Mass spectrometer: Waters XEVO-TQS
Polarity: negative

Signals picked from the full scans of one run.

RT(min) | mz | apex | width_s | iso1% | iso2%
8.22 | 377.578 | 2.9e7 | 33 | - | -
8.22 | 377.706 | 2.8e7 | 33 | - | -
8.22 | 812.621 | 2.6e7 | 10 | - | -
8.22 | 840.463 | 2.6e7 | 10 | - | -
8.26 | 168.345 | 1.3e8 | 149 | - | -
8.29 | 802.700 | 3.9e7 | 10 | - | -
8.29 | 802.764 | 3.8e7 | 10 | - | -
8.29 | 802.892 | 3.5e7 | 10 | - | -
8.29 | 802.636 | 3.5e7 | 12 | - | -
8.29 | 802.572 | 3.3e7 | 10 | - | -
8.29 | 802.444 | 3.3e7 | 10 | - | -
8.29 | 802.508 | 3.2e7 | 10 | - | -
8.29 | 802.380 | 2.8e7 | 8 | - | -
8.33 | 169.178 | 1.3e8 | 149 | - | -
8.33 | 816.717 | 3.3e7 | 16 | - | -
8.36 | 213.149 | 4.0e7 | 131 | - | -
8.36 | 212.445 | 4.0e7 | 137 | - | -
8.36 | 816.845 | 3.7e7 | 8 | - | -
8.36 | 474.994 | 3.5e7 | 18 | - | -
8.36 | 816.653 | 3.4e7 | 16 | - | -
8.36 | 475.058 | 3.2e7 | 12 | - | -
8.36 | 816.781 | 3.2e7 | 8 | - | -
8.36 | 475.186 | 3.2e7 | 14 | - | -
8.36 | 816.589 | 3.2e7 | 16 | - | -
8.36 | 816.909 | 3.1e7 | 14 | - | -
8.36 | 816.525 | 3.1e7 | 10 | - | -
8.36 | 474.930 | 3.1e7 | 22 | - | -
8.36 | 474.738 | 3.0e7 | 16 | - | -
8.36 | 520.822 | 2.9e7 | 8 | - | -
8.36 | 816.461 | 2.9e7 | 16 | - | -
8.36 | 475.250 | 2.8e7 | 16 | - | -
8.36 | 520.950 | 2.8e7 | 8 | - | -
8.36 | 816.397 | 2.7e7 | 16 | - | -
8.36 | 474.802 | 2.6e7 | 18 | - | -
8.36 | 816.973 | 2.5e7 | 14 | - | -
8.39 | 212.765 | 5.7e7 | 133 | - | -
8.39 | 212.829 | 5.4e7 | 139 | - | -
8.39 | 212.893 | 5.3e7 | 145 | - | -
8.39 | 792.715 | 3.6e7 | 10 | - | -
8.39 | 788.683 | 3.5e7 | 16 | - | -
8.39 | 792.651 | 3.4e7 | 8 | - | -
8.39 | 788.619 | 3.4e7 | 18 | - | -
8.39 | 792.523 | 3.3e7 | 8 | - | -
8.39 | 788.491 | 3.2e7 | 16 | - | -
8.39 | 792.587 | 3.1e7 | 8 | - | -
8.39 | 788.555 | 3.0e7 | 18 | - | -
8.39 | 792.459 | 3.0e7 | 8 | - | -
8.39 | 788.427 | 2.9e7 | 16 | - | -
8.39 | 792.779 | 2.8e7 | 8 | - | -
8.39 | 830.671 | 2.7e7 | 12 | - | -
8.39 | 830.798 | 2.6e7 | 12 | - | -
8.43 | 212.381 | 3.8e7 | 133 | - | -
8.43 | 786.891 | 3.4e7 | 12 | - | -
8.43 | 788.747 | 3.0e7 | 16 | - | -
8.43 | 788.363 | 3.0e7 | 16 | - | -
8.43 | 788.875 | 2.8e7 | 14 | - | -
8.43 | 788.811 | 2.7e7 | 16 | - | -
8.50 | 814.669 | 3.1e7 | 10 | - | -
8.53 | 168.345 | 1.3e8 | 149 | - | -
8.53 | 212.573 | 5.4e7 | 131 | - | -
8.53 | 213.021 | 5.1e7 | 137 | - | -
8.56 | 459.057 | 7.4e7 | 12 | - | -
8.56 | 458.993 | 7.4e7 | 14 | - | -
8.56 | 458.929 | 7.3e7 | 12 | - | -
8.56 | 459.121 | 7.1e7 | 12 | - | -
8.56 | 458.801 | 7.0e7 | 12 | - | -
8.56 | 459.249 | 6.9e7 | 12 | - | -
8.56 | 459.185 | 6.8e7 | 14 | - | -
8.56 | 459.313 | 6.4e7 | 12 | - | -
8.56 | 458.865 | 6.3e7 | 14 | - | -
8.56 | 458.673 | 5.8e7 | 14 | - | -
8.56 | 458.737 | 5.8e7 | 12 | - | -
8.56 | 459.377 | 5.1e7 | 14 | - | -
8.56 | 212.637 | 5.1e7 | 139 | - | -
8.56 | 459.441 | 4.5e7 | 12 | - | -
8.56 | 458.609 | 4.4e7 | 12 | - | -
8.56 | 459.569 | 3.5e7 | 14 | - | -
8.56 | 459.505 | 3.4e7 | 16 | - | -
8.56 | 458.545 | 3.4e7 | 14 | - | -
8.56 | 212.317 | 3.2e7 | 112 | - | -
8.56 | 459.633 | 2.8e7 | 16 | - | -
8.56 | 459.953 | 2.7e7 | 10 | - | -
8.56 | 460.145 | 2.6e7 | 14 | - | -
8.56 | 459.697 | 2.5e7 | 12 | - | -
8.56 | 460.209 | 2.5e7 | 12 | - | -
8.56 | 459.825 | 2.5e7 | 14 | - | -
8.56 | 459.761 | 2.5e7 | 12 | - | -
8.56 | 460.273 | 2.5e7 | 16 | - | -
8.60 | 282.787 | 1.3e8 | 8 | - | -
8.60 | 282.851 | 1.3e8 | 12 | - | -
8.60 | 310.437 | 4.3e7 | 77 | - | -
8.60 | 810.445 | 3.0e7 | 10 | - | -
8.60 | 312.421 | 2.9e7 | 69 | - | -
8.60 | 312.677 | 2.7e7 | 69 | - | -
8.60 | 790.603 | 2.6e7 | 8 | - | -
8.63 | 283.107 | 1.3e8 | 12 | - | -
8.63 | 283.171 | 1.3e8 | 8 | - | -
8.63 | 282.979 | 1.3e8 | 8 | - | -
8.63 | 283.043 | 1.3e8 | 8 | - | -
8.63 | 282.915 | 1.3e8 | 12 | - | -
